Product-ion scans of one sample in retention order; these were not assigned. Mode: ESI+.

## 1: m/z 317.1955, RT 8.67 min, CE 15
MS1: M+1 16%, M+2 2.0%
• 123.056/50%
• 148.034/43%
• 184.891/100%
• 187.992/42%
• 198.922/58%
• 211.085/81%
• 211.148/31%
• 214.148/69%
• 257.228/31%
• 276.117/62%

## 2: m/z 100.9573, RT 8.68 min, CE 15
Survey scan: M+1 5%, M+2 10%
• 100.113/100%

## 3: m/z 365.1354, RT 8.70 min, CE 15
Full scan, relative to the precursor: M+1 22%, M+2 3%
• 117.013/9%
• 128.883/11%
• 134.029/8%
• 145.105/8%
• 269.931/11%
• 282.211/8%
• 286.833/13%
• 331.175/8%
• 361.791/8%
• 365.134/100%

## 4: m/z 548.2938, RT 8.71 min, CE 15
• 249.988/13%
• 309.720/11%
• 319.746/11%
• 382.157/9%
• 390.205/11%
• 400.237/13%
• 446.228/9%
• 467.678/13%
• 510.703/11%
• 548.296/100%

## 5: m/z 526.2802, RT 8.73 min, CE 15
• 153.068/67%
• 211.896/67%
• 216.834/65%
• 257.941/59%
• 282.801/54%
• 351.842/62%
• 374.738/67%
• 438.237/90%
• 511.667/67%
• 526.277/100%

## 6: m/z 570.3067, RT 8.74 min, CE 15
• 171.147/53%
• 243.161/55%
• 283.260/77%
• 284.260/100%
• 311.134/74%
• 367.102/70%
• 387.288/60%
• 437.204/62%
• 488.108/68%
• 516.386/57%

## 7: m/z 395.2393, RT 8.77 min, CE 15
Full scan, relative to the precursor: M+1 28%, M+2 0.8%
• 182.933/100%
• 240.940/46%
• 262.105/81%
• 316.058/42%
• 317.344/42%
• 338.983/51%
• 349.236/85%
• 351.002/47%
• 381.042/44%
• 395.236/64%

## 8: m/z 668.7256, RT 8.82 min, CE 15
• 124.112/86%
• 259.109/50%
• 276.164/54%
• 294.873/75%
• 359.973/82%
• 453.172/61%
• 474.974/52%
• 589.063/77%
• 601.789/75%
• 668.725/100%

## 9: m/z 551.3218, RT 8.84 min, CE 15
• 116.096/18%
• 227.177/16%
• 228.946/20%
• 346.759/23%
• 453.192/23%
• 462.905/21%
• 477.921/16%
• 545.655/20%
• 551.316/100%
• 551.324/43%

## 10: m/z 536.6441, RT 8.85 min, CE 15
• 290.307/12%
• 370.242/16%
• 428.881/10%
• 463.461/10%
• 469.029/10%
• 472.324/11%
• 499.534/10%
• 510.699/13%
• 529.292/10%
• 536.645/100%

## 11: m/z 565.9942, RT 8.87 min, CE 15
• 346.387/36%
• 348.853/35%
• 352.101/36%
• 436.240/76%
• 502.808/38%
• 522.307/53%
• 527.196/46%
• 552.915/81%
• 556.566/49%
• 565.987/100%

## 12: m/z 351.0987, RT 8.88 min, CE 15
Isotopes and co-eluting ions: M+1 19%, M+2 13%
• 132.960/59%
• 149.149/44%
• 155.154/91%
• 158.997/59%
• 165.075/75%
• 169.900/72%
• 187.121/59%
• 198.129/69%
• 291.809/94%
• 313.950/100%

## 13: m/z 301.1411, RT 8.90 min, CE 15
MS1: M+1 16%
• 133.087/80%
• 143.139/69%
• 158.109/71%
• 192.174/65%
• 206.155/100%
• 207.983/63%
• 211.232/76%
• 245.142/82%
• 251.286/67%
• 301.143/96%

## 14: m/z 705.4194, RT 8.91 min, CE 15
• 313.822/5%
• 383.033/5%
• 418.932/5%
• 425.236/6%
• 449.230/7%
• 500.215/5%
• 653.821/5%
• 666.826/6%
• 678.380/9%
• 705.423/100%

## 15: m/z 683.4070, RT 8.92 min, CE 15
• 171.153/4%
• 202.866/6%
• 311.292/4%
• 346.962/5%
• 373.119/4%
• 410.821/3%
• 430.093/6%
• 434.703/4%
• 644.915/7%
• 683.409/100%

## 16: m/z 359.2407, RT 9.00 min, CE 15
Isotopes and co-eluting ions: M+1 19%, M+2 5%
• 196.989/3%
• 245.084/7%
• 289.132/5%
• 300.204/5%
• 306.228/3%
• 315.264/4%
• 318.168/6%
• 343.144/5%
• 359.242/100%

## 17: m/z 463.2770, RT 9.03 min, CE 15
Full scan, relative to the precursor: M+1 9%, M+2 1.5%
• 156.833/22%
• 167.137/17%
• 173.917/16%
• 238.254/18%
• 292.302/17%
• 311.313/16%
• 350.176/28%
• 382.289/20%
• 427.237/18%
• 463.276/100%

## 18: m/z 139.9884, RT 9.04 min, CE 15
• 100.954/32%
• 106.805/58%
• 108.127/34%
• 110.799/78%
• 114.024/50%
• 118.253/100%

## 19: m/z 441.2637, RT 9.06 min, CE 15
• 117.958/20%
• 121.907/34%
• 138.987/18%
• 189.194/16%
• 218.860/26%
• 304.143/19%
• 306.132/22%
• 331.123/16%
• 340.754/24%
• 441.268/100%

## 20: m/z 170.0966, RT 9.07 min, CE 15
• 123.092/18%
• 127.054/13%
• 130.066/26%
• 130.070/25%
• 133.064/23%
• 146.095/12%
• 170.094/100%

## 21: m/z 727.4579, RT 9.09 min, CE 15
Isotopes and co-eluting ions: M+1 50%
• 295.922/2%
• 479.252/1%
• 533.431/1%
• 536.271/1%
• 540.439/2%
• 569.264/1%
• 619.275/1%
• 641.346/3%
• 695.006/1%
• 727.458/100%

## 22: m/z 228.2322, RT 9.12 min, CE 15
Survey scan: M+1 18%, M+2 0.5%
• 105.048/14%
• 131.063/17%
• 148.086/22%
• 151.039/44%
• 159.118/15%
• 228.229/100%

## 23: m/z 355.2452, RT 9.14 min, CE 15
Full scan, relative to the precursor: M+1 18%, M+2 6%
• 102.949/67%
• 120.883/76%
• 123.117/62%
• 148.088/56%
• 165.875/76%
• 170.996/82%
• 226.139/69%
• 280.053/64%
• 297.158/100%
• 300.105/73%

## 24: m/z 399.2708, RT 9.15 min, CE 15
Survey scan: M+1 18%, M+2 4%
• 140.984/47%
• 171.018/76%
• 269.136/51%
• 274.023/43%
• 283.263/100%
• 296.294/44%
• 331.162/51%
• 343.223/86%
• 382.409/51%
• 399.272/71%

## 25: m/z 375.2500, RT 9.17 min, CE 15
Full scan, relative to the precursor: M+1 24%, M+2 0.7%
• 137.051/2%
• 157.860/2%
• 237.829/3%
• 249.109/2%
• 250.160/2%
• 278.232/2%
• 339.197/2%
• 357.805/2%
• 361.802/2%
• 375.251/100%

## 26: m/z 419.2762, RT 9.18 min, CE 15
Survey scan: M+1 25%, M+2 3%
• 107.966/1%
• 168.895/1%
• 171.064/2%
• 206.958/2%
• 225.744/1%
• 293.136/5%
• 310.178/1%
• 343.866/2%
• 358.254/1%
• 419.276/100%

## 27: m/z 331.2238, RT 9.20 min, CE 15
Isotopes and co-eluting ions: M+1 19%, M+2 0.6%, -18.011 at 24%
• 119.084/42%
• 124.940/30%
• 163.064/27%
• 174.123/37%
• 178.066/23%
• 194.130/32%
• 202.044/39%
• 240.271/100%
• 291.196/26%
• 331.222/25%

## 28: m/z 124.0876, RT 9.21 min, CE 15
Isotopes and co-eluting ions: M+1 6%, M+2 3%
• 120.538/82%
• 124.088/100%

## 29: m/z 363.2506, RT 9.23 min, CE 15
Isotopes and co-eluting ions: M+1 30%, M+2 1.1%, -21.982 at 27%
• 106.019/65%
• 141.839/56%
• 155.102/55%
• 173.192/59%
• 231.733/56%
• 244.300/56%
• 254.892/84%
• 302.891/89%
• 347.386/100%
• 363.254/75%

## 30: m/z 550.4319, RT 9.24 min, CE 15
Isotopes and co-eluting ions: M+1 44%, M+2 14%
• 105.074/39%
• 119.019/36%
• 184.888/35%
• 187.062/26%
• 336.069/31%
• 379.219/35%
• 418.330/72%
• 441.267/28%
• 520.866/31%
• 550.430/100%

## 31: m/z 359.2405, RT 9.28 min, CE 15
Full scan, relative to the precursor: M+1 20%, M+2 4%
• 118.081/4%
• 136.046/3%
• 167.074/3%
• 184.891/3%
• 205.111/6%
• 212.198/5%
• 244.093/3%
• 289.204/6%
• 346.218/3%
• 359.238/100%

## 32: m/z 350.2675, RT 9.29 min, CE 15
• 115.052/52%
• 161.106/100%
• 199.025/55%
• 214.126/52%
• 240.164/77%
• 242.160/66%
• 305.265/64%
• 309.153/48%
• 311.128/93%
• 312.123/66%

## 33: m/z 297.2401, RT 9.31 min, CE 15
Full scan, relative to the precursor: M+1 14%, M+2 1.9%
• 117.042/41%
• 119.020/41%
• 131.052/31%
• 158.937/30%
• 185.051/32%
• 191.131/33%
• 249.099/38%
• 255.156/30%
• 289.202/35%
• 297.242/100%

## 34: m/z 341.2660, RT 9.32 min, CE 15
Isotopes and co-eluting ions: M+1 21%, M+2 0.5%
• 123.078/3%
• 150.116/3%
• 155.188/4%
• 162.887/6%
• 180.907/6%
• 226.215/4%
• 289.139/3%
• 301.073/4%
• 301.217/4%
• 341.267/100%

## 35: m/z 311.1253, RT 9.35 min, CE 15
• 136.111/100%
• 149.024/59%
• 154.015/51%
• 166.951/69%
• 209.103/95%
• 244.158/44%
• 253.139/59%
• 264.273/67%
• 270.218/79%
• 302.701/51%

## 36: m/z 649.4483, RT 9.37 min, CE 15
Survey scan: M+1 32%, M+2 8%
• 274.932/1%
• 410.292/1%
• 482.296/1%
• 533.444/2%
• 542.001/1%
• 633.416/1%
• 639.365/1%
• 641.667/2%
• 647.888/1%
• 649.448/100%

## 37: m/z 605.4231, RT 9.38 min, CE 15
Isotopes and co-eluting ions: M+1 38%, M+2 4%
• 203.043/1%
• 583.901/1%
• 605.422/100%

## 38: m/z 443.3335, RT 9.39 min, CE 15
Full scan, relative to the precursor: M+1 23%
• 100.076/2%
• 283.295/1%
• 311.127/2%
• 341.886/1%
• 360.779/1%
• 379.201/2%
• 379.270/2%
• 380.902/1%
• 425.194/1%
• 443.332/100%

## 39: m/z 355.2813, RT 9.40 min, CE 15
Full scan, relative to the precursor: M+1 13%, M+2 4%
• 144.089/4%
• 161.118/4%
• 227.982/3%
• 288.105/4%
• 295.204/3%
• 296.921/3%
• 310.245/3%
• 315.234/4%
• 340.357/4%
• 355.282/100%

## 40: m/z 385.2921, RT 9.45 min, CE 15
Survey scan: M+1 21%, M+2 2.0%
• 220.173/4%
• 253.024/4%
• 255.847/3%
• 263.996/3%
• 300.817/4%
• 320.863/4%
• 347.325/3%
• 349.045/4%
• 371.973/4%
• 385.292/100%

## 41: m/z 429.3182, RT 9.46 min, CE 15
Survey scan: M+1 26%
• 143.981/4%
• 218.834/5%
• 227.018/3%
• 253.036/3%
• 264.703/7%
• 309.167/4%
• 311.292/18%
• 312.297/6%
• 327.970/4%
• 429.320/100%

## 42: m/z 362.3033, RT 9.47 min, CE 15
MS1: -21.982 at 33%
• 147.100/58%
• 158.966/65%
• 214.055/96%
• 220.110/55%
• 230.097/93%
• 245.141/60%
• 281.151/64%
• 299.141/58%
• 304.860/71%
• 322.275/100%

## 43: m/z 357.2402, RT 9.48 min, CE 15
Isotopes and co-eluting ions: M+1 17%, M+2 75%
• 122.085/100%
• 152.109/62%
• 197.132/97%
• 200.903/66%
• 232.807/62%
• 264.144/72%
• 301.307/83%
• 302.116/69%
• 324.357/66%
• 342.278/69%

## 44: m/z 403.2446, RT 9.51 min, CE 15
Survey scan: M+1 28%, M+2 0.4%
• 154.970/5%
• 159.015/4%
• 200.862/9%
• 233.162/6%
• 247.288/6%
• 277.103/6%
• 307.886/4%
• 368.206/5%
• 380.799/4%
• 403.245/100%

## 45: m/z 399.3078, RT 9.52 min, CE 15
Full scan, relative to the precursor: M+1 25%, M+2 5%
• 171.082/2%
• 188.997/3%
• 243.171/2%
• 261.852/3%
• 283.265/3%
• 302.151/3%
• 329.065/3%
• 343.134/5%
• 381.054/2%
• 399.308/100%

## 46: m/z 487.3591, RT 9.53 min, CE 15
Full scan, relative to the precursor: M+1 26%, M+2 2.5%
• 173.020/4%
• 200.859/7%
• 247.205/4%
• 322.836/3%
• 361.234/3%
• 363.860/3%
• 368.120/4%
• 421.273/3%
• 470.364/5%
• 487.360/100%

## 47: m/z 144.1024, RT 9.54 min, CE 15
• 103.956/39%
• 117.070/74%
• 131.059/47%
• 142.064/42%
• 144.106/100%

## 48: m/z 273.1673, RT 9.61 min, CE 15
• 117.057/70%
• 124.086/47%
• 173.106/45%
• 179.075/96%
• 180.084/57%
• 191.136/100%
• 199.116/60%
• 215.065/85%
• 255.251/83%
• 273.170/94%

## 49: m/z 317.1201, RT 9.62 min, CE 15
• 122.105/20%
• 159.090/18%
• 176.122/23%
• 184.888/14%
• 207.134/15%
• 210.111/25%
• 229.147/15%
• 229.194/17%
• 302.253/16%
• 317.119/100%

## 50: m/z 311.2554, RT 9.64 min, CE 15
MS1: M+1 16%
• 118.850/19%
• 135.046/26%
• 140.913/37%
• 147.153/20%
• 149.960/20%
• 149.986/19%
• 153.161/19%
• 210.135/18%
• 233.731/22%
• 311.257/100%

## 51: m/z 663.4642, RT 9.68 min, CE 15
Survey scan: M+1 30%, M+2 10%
• 184.889/46%
• 218.080/69%
• 219.078/61%
• 312.878/35%
• 396.214/37%
• 505.329/59%
• 532.418/68%
• 591.667/39%
• 607.383/46%
• 663.466/100%

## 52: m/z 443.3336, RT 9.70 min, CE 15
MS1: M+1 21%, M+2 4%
• 141.977/1%
• 220.809/1%
• 244.901/1%
• 307.865/1%
• 353.973/1%
• 363.419/1%
• 388.969/1%
• 410.168/1%
• 421.378/1%
• 443.334/100%

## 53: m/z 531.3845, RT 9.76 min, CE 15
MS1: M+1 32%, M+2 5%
• 158.964/67%
• 185.884/84%
• 200.863/100%
• 261.913/58%
• 311.124/49%
• 346.791/93%
• 382.699/47%
• 417.153/51%
• 473.244/95%
• 490.794/49%

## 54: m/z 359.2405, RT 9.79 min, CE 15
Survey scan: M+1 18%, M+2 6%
• 107.089/4%
• 155.072/5%
• 168.122/3%
• 186.919/3%
• 198.898/4%
• 227.132/3%
• 323.798/4%
• 326.974/5%
• 357.291/3%
• 359.239/100%

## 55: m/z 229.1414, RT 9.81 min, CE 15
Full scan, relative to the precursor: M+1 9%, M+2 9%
• 123.078/54%
• 131.071/42%
• 131.084/57%
• 173.080/46%
• 173.112/74%
• 174.126/100%
• 183.174/48%
• 213.113/46%
• 213.136/45%
• 229.140/45%

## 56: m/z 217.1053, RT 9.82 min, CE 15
• 117.002/73%
• 117.069/91%
• 124.111/67%
• 131.059/100%
• 132.039/70%
• 134.007/88%
• 144.057/82%
• 145.076/85%
• 178.069/70%
• 189.090/88%

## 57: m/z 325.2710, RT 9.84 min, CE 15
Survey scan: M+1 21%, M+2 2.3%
• 225.912/8%
• 250.014/10%
• 253.939/10%
• 257.805/8%
• 268.267/9%
• 299.930/7%
• 301.184/8%
• 305.120/8%
• 312.753/10%
• 325.273/100%

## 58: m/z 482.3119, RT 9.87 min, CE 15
• 165.074/40%
• 187.120/47%
• 198.864/65%
• 200.868/40%
• 200.991/51%
• 240.008/40%
• 246.096/100%
• 371.328/61%
• 381.192/58%
• 448.179/53%

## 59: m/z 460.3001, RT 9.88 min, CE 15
• 158.961/61%
• 162.049/49%
• 184.886/80%
• 188.065/43%
• 229.140/100%
• 234.803/46%
• 338.194/43%
• 369.165/46%
• 377.769/57%
• 431.826/70%

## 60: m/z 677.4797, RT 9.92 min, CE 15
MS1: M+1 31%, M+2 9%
• 200.056/2%
• 266.732/2%
• 367.663/2%
• 408.674/1%
• 418.063/2%
• 587.678/2%
• 608.863/1%
• 630.700/1%
• 657.777/1%
• 677.480/100%

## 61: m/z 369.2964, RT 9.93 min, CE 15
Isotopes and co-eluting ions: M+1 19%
• 168.925/13%
• 184.891/10%
• 213.057/11%
• 217.109/13%
• 234.815/17%
• 237.009/10%
• 296.195/12%
• 309.079/9%
• 355.070/10%
• 369.297/100%

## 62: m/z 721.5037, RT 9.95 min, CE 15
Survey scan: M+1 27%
• 311.299/69%
• 443.172/67%
• 473.151/50%
• 512.733/50%
• 517.206/63%
• 531.269/100%
• 567.926/52%
• 609.298/89%
• 627.167/69%
• 719.829/76%

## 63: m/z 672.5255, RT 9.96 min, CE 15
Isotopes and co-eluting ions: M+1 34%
• 114.894/100%
• 176.004/66%
• 232.960/95%
• 258.826/78%
• 286.844/66%
• 354.171/68%
• 459.151/68%
• 505.460/85%
• 523.928/90%
• 631.579/71%

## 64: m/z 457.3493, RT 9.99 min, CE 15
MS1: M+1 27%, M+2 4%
• 184.891/1%
• 255.210/1%
• 400.305/1%
• 418.020/1%
• 457.349/100%

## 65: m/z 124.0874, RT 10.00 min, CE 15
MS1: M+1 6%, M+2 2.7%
• 107.060/32%
• 124.086/100%

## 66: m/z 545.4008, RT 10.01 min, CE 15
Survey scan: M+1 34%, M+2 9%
• 176.935/20%
• 219.053/22%
• 234.076/19%
• 343.139/24%
• 396.659/20%
• 462.685/33%
• 475.432/18%
• 483.374/18%
• 488.827/21%
• 545.401/100%

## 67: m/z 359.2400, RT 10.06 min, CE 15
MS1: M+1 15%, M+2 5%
• 216.838/3%
• 261.108/4%
• 263.122/4%
• 273.146/3%
• 315.150/7%
• 318.141/3%
• 324.357/5%
• 341.181/6%
• 341.361/5%
• 359.240/100%

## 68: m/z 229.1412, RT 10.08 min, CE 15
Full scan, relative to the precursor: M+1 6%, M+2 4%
• 117.056/87%
• 132.082/100%
• 148.091/82%
• 159.093/76%
• 173.093/69%
• 173.109/77%
• 175.109/77%
• 175.125/69%
• 187.093/72%
• 188.114/77%

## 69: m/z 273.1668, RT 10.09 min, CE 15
• 120.081/29%
• 150.127/34%
• 175.065/27%
• 177.074/24%
• 180.067/28%
• 184.886/25%
• 186.121/33%
• 209.072/27%
• 259.109/40%
• 273.163/100%

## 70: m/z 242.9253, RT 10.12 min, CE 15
• 104.050/55%
• 124.090/58%
• 130.067/75%
• 175.122/78%
• 182.083/42%
• 182.097/49%
• 182.923/100%
• 189.115/68%
• 200.118/45%
• 204.116/42%

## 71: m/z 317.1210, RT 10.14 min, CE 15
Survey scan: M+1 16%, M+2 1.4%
• 116.976/24%
• 164.091/33%
• 203.117/24%
• 218.188/26%
• 235.097/28%
• 246.098/43%
• 257.233/30%
• 258.099/30%
• 301.136/29%
• 317.123/100%

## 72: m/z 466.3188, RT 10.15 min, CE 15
• 112.899/18%
• 232.807/24%
• 271.190/22%
• 303.930/17%
• 314.761/15%
• 353.102/20%
• 399.206/22%
• 413.013/20%
• 427.289/15%
• 466.318/100%

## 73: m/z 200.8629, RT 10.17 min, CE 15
• 102.111/100%
• 109.886/76%
• 116.148/90%
• 124.022/69%
• 129.992/82%
• 146.075/90%
• 154.825/87%
• 162.825/82%
• 162.880/81%
• 188.106/82%

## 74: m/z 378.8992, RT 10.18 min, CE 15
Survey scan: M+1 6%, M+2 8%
• 107.979/67%
• 120.119/38%
• 184.891/49%
• 287.322/100%
• 329.965/45%
• 340.802/51%
• 351.973/41%
• 355.075/39%
• 361.271/71%
• 364.377/37%

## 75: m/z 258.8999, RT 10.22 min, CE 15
• 176.132/43%
• 182.107/31%
• 184.101/59%
• 188.102/43%
• 202.120/31%
• 204.157/100%
• 216.153/28%
• 216.177/26%
• 229.152/26%
• 233.089/30%

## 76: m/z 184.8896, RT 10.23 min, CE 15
• 101.965/46%
• 115.056/27%
• 117.072/46%
• 146.080/66%
• 157.998/26%
• 167.115/66%
• 170.151/32%
• 172.090/100%
• 174.078/25%

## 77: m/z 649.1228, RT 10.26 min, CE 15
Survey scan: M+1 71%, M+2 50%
• 401.884/53%
• 452.031/80%
• 545.070/61%
• 550.126/48%
• 558.253/44%
• 578.250/53%
• 615.761/41%
• 616.284/56%
• 649.114/96%
• 649.128/100%

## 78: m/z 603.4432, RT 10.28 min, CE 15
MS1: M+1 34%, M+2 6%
• 211.847/25%
• 256.893/30%
• 296.290/26%
• 364.074/32%
• 467.306/29%
• 500.016/42%
• 577.027/26%
• 587.437/39%
• 600.988/41%
• 603.450/100%

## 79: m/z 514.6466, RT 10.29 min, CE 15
• 128.867/87%
• 135.147/65%
• 174.943/50%
• 176.991/100%
• 225.122/54%
• 262.868/50%
• 294.906/46%
• 400.860/76%
• 434.019/59%
• 457.322/65%

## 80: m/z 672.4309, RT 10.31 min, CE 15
• 112.896/5%
• 280.266/5%
• 283.251/6%
• 345.726/7%
• 468.668/5%
• 490.453/7%
• 538.320/6%
• 640.795/5%
• 645.344/5%
• 672.430/100%

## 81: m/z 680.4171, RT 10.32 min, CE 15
• 176.958/14%
• 281.048/12%
• 341.026/21%
• 345.330/20%
• 540.025/14%
• 547.297/14%
• 582.359/19%
• 651.417/22%
• 655.388/14%
• 680.417/100%

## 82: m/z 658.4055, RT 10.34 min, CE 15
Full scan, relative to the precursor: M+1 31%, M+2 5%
• 218.921/24%
• 244.921/23%
• 250.872/42%
• 376.750/33%
• 575.277/32%
• 576.536/24%
• 590.540/32%
• 628.409/59%
• 648.486/34%
• 658.412/100%

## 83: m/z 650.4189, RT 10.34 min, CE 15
• 106.949/71%
• 222.869/66%
• 242.927/98%
• 277.120/100%
• 332.772/68%
• 589.259/58%
• 608.637/49%
• 609.759/59%
• 650.411/89%
• 650.421/49%

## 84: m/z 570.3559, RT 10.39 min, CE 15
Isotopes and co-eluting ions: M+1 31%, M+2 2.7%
• 116.098/26%
• 151.912/29%
• 187.836/32%
• 200.866/45%
• 228.231/27%
• 308.154/31%
• 365.865/37%
• 536.754/31%
• 540.344/37%
• 570.357/100%

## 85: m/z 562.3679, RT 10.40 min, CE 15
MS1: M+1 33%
• 205.017/21%
• 250.897/15%
• 343.391/14%
• 361.075/12%
• 380.241/12%
• 380.328/18%
• 397.483/10%
• 403.813/15%
• 419.056/12%
• 562.369/100%

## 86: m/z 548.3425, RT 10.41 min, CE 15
• 158.967/20%
• 205.967/20%
• 208.895/31%
• 217.837/18%
• 228.093/17%
• 283.067/24%
• 486.993/40%
• 518.335/24%
• 518.843/48%
• 548.342/100%

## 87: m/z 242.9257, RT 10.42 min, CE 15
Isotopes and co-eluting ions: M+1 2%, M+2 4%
• 119.059/66%
• 122.092/52%
• 124.085/52%
• 133.930/74%
• 141.069/100%
• 142.178/66%
• 171.088/60%
• 172.095/48%
• 237.942/66%

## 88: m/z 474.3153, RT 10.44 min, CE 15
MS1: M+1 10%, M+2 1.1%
• 184.894/18%
• 195.114/13%
• 243.764/16%
• 264.073/15%
• 304.690/13%
• 313.379/13%
• 411.314/21%
• 443.169/14%
• 457.331/18%
• 474.315/100%

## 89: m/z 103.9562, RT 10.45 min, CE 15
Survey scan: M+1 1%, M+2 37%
• 103.108/100%

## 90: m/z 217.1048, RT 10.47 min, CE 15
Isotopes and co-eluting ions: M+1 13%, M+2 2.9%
• 115.055/71%
• 122.083/100%
• 146.067/54%
• 148.082/93%
• 160.088/46%
• 178.110/56%
• 193.190/46%
• 201.079/63%
• 202.124/78%
• 217.103/39%

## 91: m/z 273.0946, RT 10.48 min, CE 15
• 121.072/71%
• 121.089/94%
• 124.084/67%
• 149.097/56%
• 180.094/62%
• 187.115/100%
• 189.087/76%
• 191.130/65%
• 218.127/68%
• 258.879/76%

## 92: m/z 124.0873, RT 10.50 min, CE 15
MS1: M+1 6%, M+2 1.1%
• 100.889/35%
• 109.078/19%
• 120.899/22%
• 120.922/22%
• 124.087/100%

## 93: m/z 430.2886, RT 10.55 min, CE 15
• 158.028/51%
• 158.963/77%
• 162.009/35%
• 283.144/45%
• 295.053/48%
• 311.292/100%
• 312.293/53%
• 312.308/43%
• 329.202/33%
• 363.117/55%

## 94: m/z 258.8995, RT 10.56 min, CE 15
• 108.084/46%
• 116.055/76%
• 162.080/54%
• 167.072/71%
• 175.114/95%
• 180.061/46%
• 203.074/61%
• 212.117/63%
• 215.104/68%
• 242.128/100%

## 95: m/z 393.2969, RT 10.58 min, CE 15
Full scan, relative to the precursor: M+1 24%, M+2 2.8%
• 103.937/9%
• 239.060/6%
• 281.170/10%
• 336.026/6%
• 341.696/6%
• 345.383/6%
• 356.040/6%
• 357.700/6%
• 375.195/6%
• 393.297/100%

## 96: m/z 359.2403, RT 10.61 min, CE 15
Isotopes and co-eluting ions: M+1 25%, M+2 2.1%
• 165.046/4%
• 208.036/8%
• 210.899/4%
• 224.029/5%
• 236.117/6%
• 237.892/4%
• 263.130/4%
• 282.707/5%
• 318.133/8%
• 359.242/100%

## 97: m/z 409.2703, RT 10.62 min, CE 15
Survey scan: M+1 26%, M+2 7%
• 120.090/61%
• 122.926/100%
• 189.123/67%
• 243.079/58%
• 364.009/42%

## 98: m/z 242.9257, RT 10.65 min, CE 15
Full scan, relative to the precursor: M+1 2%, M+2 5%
• 105.046/100%
• 107.062/64%
• 158.095/67%
• 163.065/82%
• 174.131/79%
• 196.990/87%
• 200.107/74%
• 220.992/67%
• 227.077/95%
• 230.781/100%

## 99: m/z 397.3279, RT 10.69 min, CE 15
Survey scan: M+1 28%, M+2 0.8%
• 174.081/67%
• 202.865/73%
• 239.105/55%
• 283.257/48%
• 283.265/44%
• 331.195/55%
• 356.190/49%
• 358.143/78%
• 397.324/100%
• 397.334/86%

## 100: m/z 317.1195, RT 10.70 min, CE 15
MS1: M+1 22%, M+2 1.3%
• 130.971/35%
• 186.129/39%
• 196.099/46%
• 198.093/72%
• 205.141/43%
• 217.108/38%
• 243.050/42%
• 259.115/36%
• 276.036/52%
• 317.121/100%

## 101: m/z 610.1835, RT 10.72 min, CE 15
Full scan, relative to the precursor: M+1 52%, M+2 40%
• 147.067/13%
• 221.084/71%
• 266.999/67%
• 268.001/20%
• 281.051/44%
• 282.052/18%
• 355.070/100%
• 356.067/19%
• 357.067/19%
• 400.982/17%

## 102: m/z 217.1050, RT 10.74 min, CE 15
• 118.070/56%
• 119.045/42%
• 120.046/42%
• 132.053/58%
• 162.131/100%
• 166.063/46%
• 176.108/46%
• 177.047/44%
• 203.095/56%
• 217.104/62%

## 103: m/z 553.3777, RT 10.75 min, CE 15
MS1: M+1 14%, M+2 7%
• 148.961/6%
• 188.159/7%
• 207.136/4%
• 282.831/5%
• 370.969/5%
• 412.194/6%
• 435.063/8%
• 538.399/5%
• 548.620/7%
• 553.378/100%

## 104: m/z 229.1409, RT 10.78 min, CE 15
• 108.057/73%
• 119.027/46%
• 129.080/96%
• 148.088/60%
• 161.097/44%
• 171.065/79%
• 174.102/81%
• 212.070/54%
• 215.092/100%
• 215.123/48%

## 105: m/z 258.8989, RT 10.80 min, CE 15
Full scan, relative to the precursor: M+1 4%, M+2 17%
• 116.061/100%
• 147.094/46%
• 151.087/46%
• 156.081/56%
• 160.109/49%
• 160.115/37%
• 172.113/40%
• 174.090/69%
• 186.127/65%
• 212.185/58%

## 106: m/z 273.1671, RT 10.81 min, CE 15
• 107.891/14%
• 109.074/18%
• 131.085/15%
• 175.096/13%
• 190.105/12%
• 205.064/12%
• 226.051/21%
• 230.135/15%
• 254.193/21%
• 273.166/100%

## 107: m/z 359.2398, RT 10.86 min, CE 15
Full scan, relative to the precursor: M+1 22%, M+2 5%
• 137.052/10%
• 195.913/9%
• 198.103/12%
• 207.004/8%
• 232.234/21%
• 263.134/9%
• 311.688/9%
• 325.278/10%
• 346.732/9%
• 359.240/100%

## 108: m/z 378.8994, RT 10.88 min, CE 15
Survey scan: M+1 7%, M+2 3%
• 117.072/46%
• 162.998/100%
• 201.045/35%
• 213.119/23%
• 264.272/29%
• 312.086/22%
• 321.106/40%
• 322.139/26%

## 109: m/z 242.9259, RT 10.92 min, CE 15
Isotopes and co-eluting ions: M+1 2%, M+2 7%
• 117.059/94%
• 124.087/55%
• 124.983/53%
• 139.086/64%
• 139.908/100%
• 168.074/97%
• 171.105/55%
• 180.047/56%
• 213.138/83%
• 215.129/83%

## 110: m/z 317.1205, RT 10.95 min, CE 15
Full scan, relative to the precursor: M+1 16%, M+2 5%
• 126.066/41%
• 160.115/40%
• 174.107/52%
• 176.107/60%
• 216.136/100%
• 217.105/40%
• 239.071/46%
• 271.091/44%
• 290.204/60%
• 317.125/92%

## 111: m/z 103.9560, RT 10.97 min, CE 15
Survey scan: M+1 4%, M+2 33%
• 103.246/71%
• 104.399/100%

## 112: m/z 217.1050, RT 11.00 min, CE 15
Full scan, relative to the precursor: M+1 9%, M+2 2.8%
• 120.082/100%
• 143.072/55%
• 147.080/86%
• 149.118/55%
• 155.072/48%
• 156.092/69%
• 159.093/62%
• 173.108/50%
• 205.086/69%
• 217.102/71%

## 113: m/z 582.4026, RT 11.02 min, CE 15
• 106.951/9%
• 156.987/3%
• 158.961/9%
• 195.137/9%
• 242.928/7%
• 312.883/5%
• 434.725/3%
• 448.888/4%
• 534.870/3%
• 582.399/100%

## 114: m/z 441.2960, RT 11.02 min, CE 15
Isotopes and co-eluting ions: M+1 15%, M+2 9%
• 114.093/13%
• 114.893/14%
• 137.097/17%
• 236.121/11%
• 237.107/11%
• 250.975/11%
• 280.182/10%
• 283.262/11%
• 376.801/11%
• 441.293/100%

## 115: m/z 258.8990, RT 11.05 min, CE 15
• 106.065/100%
• 127.052/68%
• 138.095/68%
• 177.113/73%
• 186.101/66%
• 201.240/61%
• 202.120/63%
• 203.096/82%
• 209.164/77%
• 243.195/63%

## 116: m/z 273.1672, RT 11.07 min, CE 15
• 134.083/44%
• 135.014/34%
• 149.072/47%
• 172.066/45%
• 175.087/45%
• 203.133/47%
• 216.119/29%
• 218.117/32%
• 254.192/37%
• 273.167/100%

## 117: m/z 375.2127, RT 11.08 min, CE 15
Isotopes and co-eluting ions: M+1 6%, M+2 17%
• 106.951/100%
• 202.145/77%
• 233.056/73%
• 259.174/73%
• 307.314/68%
• 309.084/100%
• 333.142/91%
• 361.243/91%

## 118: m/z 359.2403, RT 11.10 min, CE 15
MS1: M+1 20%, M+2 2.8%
• 131.052/7%
• 188.019/15%
• 193.838/7%
• 229.155/10%
• 238.837/8%
• 239.211/7%
• 285.004/6%
• 323.971/7%
• 336.344/11%
• 359.240/100%

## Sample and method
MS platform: Waters SYNAPT G2-S
